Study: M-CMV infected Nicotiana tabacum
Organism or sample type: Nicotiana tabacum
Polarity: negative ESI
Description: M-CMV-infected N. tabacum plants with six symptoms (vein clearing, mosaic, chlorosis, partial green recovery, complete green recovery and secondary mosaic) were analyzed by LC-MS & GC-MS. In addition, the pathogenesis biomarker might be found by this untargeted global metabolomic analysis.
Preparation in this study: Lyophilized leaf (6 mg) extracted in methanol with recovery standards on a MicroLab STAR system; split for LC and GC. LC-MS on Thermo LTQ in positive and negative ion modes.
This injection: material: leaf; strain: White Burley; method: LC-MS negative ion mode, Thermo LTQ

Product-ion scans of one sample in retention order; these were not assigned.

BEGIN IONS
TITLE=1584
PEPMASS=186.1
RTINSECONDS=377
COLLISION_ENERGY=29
72.9 42
88.8 52
89.9 60
90.8 199
91.8 294
92.8 172
93.9 43
109.9 64
110.8 42
114.8 72
115.7 118
116.9 167
120.9 68
121.9 180
122.9 187
123.8 301
125.0 313
127.9 41
134.8 91
135.8 51
136.9 43
139.9 61
140.8 149
141.8 93
145.9 129
146.9 495
148.0 480
149.0 188
153.9 84
155.0 97
164.9 81
165.9 506
166.9 999
168.0 537
169.0 47
END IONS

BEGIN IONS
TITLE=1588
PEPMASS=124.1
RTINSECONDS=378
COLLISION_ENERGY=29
59.6 69
61.8 556
79.6 506
80.9 25
90.7 178
91.7 87
96.8 86
103.9 56
104.9 190
105.8 65
123.8 999
END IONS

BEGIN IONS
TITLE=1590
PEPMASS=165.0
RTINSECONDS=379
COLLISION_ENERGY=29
59.8 105
60.8 102
70.9 48
73.0 127
73.7 207
74.9 160
75.8 105
83.8 131
84.7 102
86.8 213
87.9 69
90.7 77
91.8 87
92.9 381
99.7 166
100.8 384
101.8 210
102.8 197
103.9 46
117.9 133
119.0 89
119.9 78
120.9 972
121.9 252
128.8 57
131.8 161
133.0 679
133.9 282
134.8 51
136.0 360
136.9 999
145.9 70
146.9 356
148.8 870
149.8 96
165.0 473
END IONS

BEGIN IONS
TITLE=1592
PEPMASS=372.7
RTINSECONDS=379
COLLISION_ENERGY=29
121.0 67
149.8 58
224.1 68
226.8 41
249.2 70
303.7 57
309.2 98
310.1 44
311.1 999
329.0 95
332.8 53
334.1 95
349.8 191
355.3 98
357.2 180
364.7 151
365.8 167
369.9 98
373.0 340
END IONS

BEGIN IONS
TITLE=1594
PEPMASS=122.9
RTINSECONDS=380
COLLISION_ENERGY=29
58.7 23
59.8 21
77.9 47
79.8 12
90.6 31
93.0 6
94.9 8
102.9 9
104.0 19
104.9 21
122.8 999
END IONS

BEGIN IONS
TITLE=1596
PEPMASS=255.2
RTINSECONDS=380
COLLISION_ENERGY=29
78.8 10
80.8 11
138.9 10
143.9 11
152.5 34
160.0 15
165.8 18
168.9 15
180.2 10
195.0 9
210.9 110
212.0 24
223.1 56
234.1 67
236.1 27
237.2 235
238.2 55
239.2 34
242.0 29
251.0 13
255.3 999
END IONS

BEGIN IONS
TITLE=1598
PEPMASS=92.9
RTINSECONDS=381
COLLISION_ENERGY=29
61.9 1
74.0 2
92.8 999
END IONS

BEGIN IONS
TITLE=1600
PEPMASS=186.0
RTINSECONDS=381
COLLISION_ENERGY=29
72.9 49
89.0 57
89.9 59
90.9 130
91.9 215
92.8 171
110.7 52
115.8 118
116.8 116
121.6 168
122.8 112
123.8 435
124.7 331
133.8 45
135.0 63
135.9 71
139.9 54
141.0 245
141.8 69
145.9 119
146.9 476
147.9 353
149.0 122
153.0 42
154.0 55
154.9 101
164.9 67
165.7 372
166.9 999
167.9 368
185.8 43
END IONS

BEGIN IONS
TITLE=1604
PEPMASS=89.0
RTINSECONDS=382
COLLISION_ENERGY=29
70.9 1
88.8 999
END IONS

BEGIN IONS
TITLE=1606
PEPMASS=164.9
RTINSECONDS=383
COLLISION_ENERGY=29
58.7 56
59.7 100
60.8 84
73.7 207
74.7 220
75.8 72
84.9 50
86.9 142
90.9 53
91.9 53
92.9 188
99.9 105
100.7 219
101.8 239
102.9 89
105.8 46
114.9 52
116.9 44
117.9 76
118.9 80
120.0 73
120.9 629
131.9 157
132.8 425
134.0 72
135.0 74
135.9 328
137.0 999
145.9 84
146.8 247
148.9 618
149.9 57
165.0 346
END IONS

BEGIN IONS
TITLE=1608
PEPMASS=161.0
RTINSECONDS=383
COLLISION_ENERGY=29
58.7 97
72.8 204
82.6 48
84.9 105
86.7 62
88.7 110
96.8 158
98.8 104
100.9 236
112.8 205
114.9 97
116.7 999
130.0 93
130.9 460
131.8 55
132.8 333
142.8 118
161.0 229
END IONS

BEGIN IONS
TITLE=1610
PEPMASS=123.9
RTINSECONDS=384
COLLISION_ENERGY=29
61.7 999
79.6 641
91.7 74
92.9 75
104.0 77
104.8 307
105.7 46
123.8 447
END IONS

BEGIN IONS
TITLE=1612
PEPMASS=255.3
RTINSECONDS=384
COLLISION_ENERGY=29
100.8 14
112.8 27
115.9 12
160.0 24
162.0 14
179.0 26
186.6 29
192.2 84
193.1 87
194.0 13
195.8 36
206.1 31
209.5 23
210.9 150
222.9 52
225.1 71
227.0 29
228.9 33
233.0 14
235.4 12
236.4 33
237.1 284
238.3 89
239.4 23
240.9 39
241.8 61
243.0 46
248.8 14
255.3 999
END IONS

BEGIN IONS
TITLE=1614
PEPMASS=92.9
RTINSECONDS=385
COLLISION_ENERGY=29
60.0 1
92.8 999
END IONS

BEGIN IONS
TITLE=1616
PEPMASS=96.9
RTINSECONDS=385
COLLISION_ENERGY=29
52.7 25
96.7 999
END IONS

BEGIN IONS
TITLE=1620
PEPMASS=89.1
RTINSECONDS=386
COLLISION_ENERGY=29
88.0 103
88.8 999
END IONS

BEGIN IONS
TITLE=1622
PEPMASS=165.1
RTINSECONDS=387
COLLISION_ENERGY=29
59.0 70
59.8 57
60.7 151
72.7 57
73.7 283
74.7 233
75.7 76
83.8 79
84.9 96
86.8 107
88.9 69
90.4 58
92.8 292
93.8 48
99.9 132
100.9 231
101.9 565
102.9 196
115.0 78
117.7 63
118.9 103
119.8 138
120.8 666
121.9 81
131.9 129
132.8 474
134.0 259
135.9 268
137.0 999
137.9 88
145.9 107
146.8 404
148.0 79
149.0 732
150.0 99
164.9 233
END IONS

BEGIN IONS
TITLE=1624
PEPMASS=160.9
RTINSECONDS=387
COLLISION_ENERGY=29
58.7 102
72.8 238
82.7 89
84.8 120
87.0 57
88.9 174
96.8 156
100.8 288
112.9 200
114.8 76
116.0 77
116.9 999
130.9 660
132.8 509
140.8 51
142.9 221
161.0 257
END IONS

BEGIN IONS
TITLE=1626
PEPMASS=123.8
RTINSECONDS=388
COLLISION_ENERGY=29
61.6 999
79.1 106
79.7 630
91.7 76
92.9 49
103.9 137
104.9 309
105.9 70
123.8 520
END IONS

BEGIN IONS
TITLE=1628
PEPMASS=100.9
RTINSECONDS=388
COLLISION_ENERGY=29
56.7 10
72.8 10
74.1 1
81.8 12
82.9 5
100.7 999
END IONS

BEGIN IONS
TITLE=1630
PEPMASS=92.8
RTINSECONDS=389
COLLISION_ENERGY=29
60.0 1
74.0 5
92.8 999
END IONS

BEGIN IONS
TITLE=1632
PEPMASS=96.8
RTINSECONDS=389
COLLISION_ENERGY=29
52.7 21
96.6 999
END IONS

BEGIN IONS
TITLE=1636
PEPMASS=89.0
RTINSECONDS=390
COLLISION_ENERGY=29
70.9 3
88.8 999
END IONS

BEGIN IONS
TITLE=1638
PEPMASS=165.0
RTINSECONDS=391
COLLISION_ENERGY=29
59.8 64
60.9 95
70.7 44
73.1 54
73.8 206
74.8 177
75.9 95
86.7 66
90.8 42
91.8 73
92.9 267
99.9 101
100.9 175
102.0 903
102.9 238
114.7 65
117.9 97
118.8 70
119.8 72
120.8 451
121.9 86
132.0 168
132.9 375
134.0 217
135.7 230
136.9 999
146.0 85
147.0 320
148.9 532
149.8 78
164.9 260
END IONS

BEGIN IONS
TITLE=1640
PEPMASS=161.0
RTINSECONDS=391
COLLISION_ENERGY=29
58.8 99
72.7 190
84.7 42
88.7 139
96.9 193
98.8 76
99.8 40
100.9 501
102.9 48
112.7 219
114.8 66
116.8 999
117.8 42
128.9 44
130.0 113
130.9 595
132.5 594
143.0 155
161.0 241
END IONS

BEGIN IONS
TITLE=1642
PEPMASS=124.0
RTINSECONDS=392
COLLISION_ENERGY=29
61.7 999
79.5 819
91.8 82
92.8 67
103.9 161
104.8 387
105.9 59
123.9 394
END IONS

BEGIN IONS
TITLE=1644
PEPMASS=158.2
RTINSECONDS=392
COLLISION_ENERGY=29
96.7 11
112.0 8
113.0 27
114.0 7
114.9 13
128.9 9
139.0 20
158.1 999
END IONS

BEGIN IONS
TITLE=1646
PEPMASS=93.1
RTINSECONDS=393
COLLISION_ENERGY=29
60.9 3
72.9 3
92.8 999
END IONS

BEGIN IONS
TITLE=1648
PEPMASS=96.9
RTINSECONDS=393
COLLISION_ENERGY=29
52.7 32
78.9 2
96.8 999
END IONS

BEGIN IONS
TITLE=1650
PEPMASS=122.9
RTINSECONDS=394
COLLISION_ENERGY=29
58.7 23
59.9 56
77.8 33
79.3 36
89.9 12
90.8 21
93.8 37
95.0 22
103.3 24
104.1 81
104.9 136
122.9 999
END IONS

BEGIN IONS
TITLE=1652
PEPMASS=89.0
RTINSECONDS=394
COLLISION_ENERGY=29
74.9 4
88.7 999
END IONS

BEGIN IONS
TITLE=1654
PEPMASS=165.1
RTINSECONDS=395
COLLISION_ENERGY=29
59.8 65
60.7 81
73.2 130
73.9 190
74.9 236
75.6 97
83.8 66
84.6 77
86.8 123
88.9 41
92.0 41
92.8 295
100.0 161
100.9 206
101.8 952
102.9 198
103.8 59
104.8 56
105.9 51
114.9 65
118.0 56
119.0 81
119.8 79
121.0 490
131.7 143
132.9 456
133.9 172
134.9 70
136.1 314
136.8 999
137.9 70
145.9 98
147.0 227
148.7 793
150.0 83
165.0 344
END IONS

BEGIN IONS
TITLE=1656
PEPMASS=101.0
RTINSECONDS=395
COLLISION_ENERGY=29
81.9 12
100.7 999
END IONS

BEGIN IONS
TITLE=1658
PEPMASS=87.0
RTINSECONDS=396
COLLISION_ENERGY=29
85.9 145
86.8 999
END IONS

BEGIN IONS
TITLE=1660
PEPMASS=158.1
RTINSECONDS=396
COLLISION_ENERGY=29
96.9 6
111.9 8
113.0 28
139.0 18
139.9 6
158.0 999
END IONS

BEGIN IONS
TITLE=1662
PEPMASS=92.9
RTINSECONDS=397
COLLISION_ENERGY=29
91.9 136
92.9 999
END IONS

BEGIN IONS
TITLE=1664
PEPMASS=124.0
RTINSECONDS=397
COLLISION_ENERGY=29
61.7 999
79.6 843
91.8 58
92.9 67
103.8 99
104.9 275
105.8 54
123.8 506
END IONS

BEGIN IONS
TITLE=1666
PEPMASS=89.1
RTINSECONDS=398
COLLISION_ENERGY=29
60.9 1
76.0 1
88.7 999
END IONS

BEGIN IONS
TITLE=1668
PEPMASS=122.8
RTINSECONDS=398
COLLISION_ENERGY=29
58.8 29
59.8 45
77.8 81
78.9 22
93.8 22
103.9 160
104.9 117
122.9 999
END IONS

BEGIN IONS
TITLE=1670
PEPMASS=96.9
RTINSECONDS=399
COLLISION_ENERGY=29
52.8 37
96.8 999
END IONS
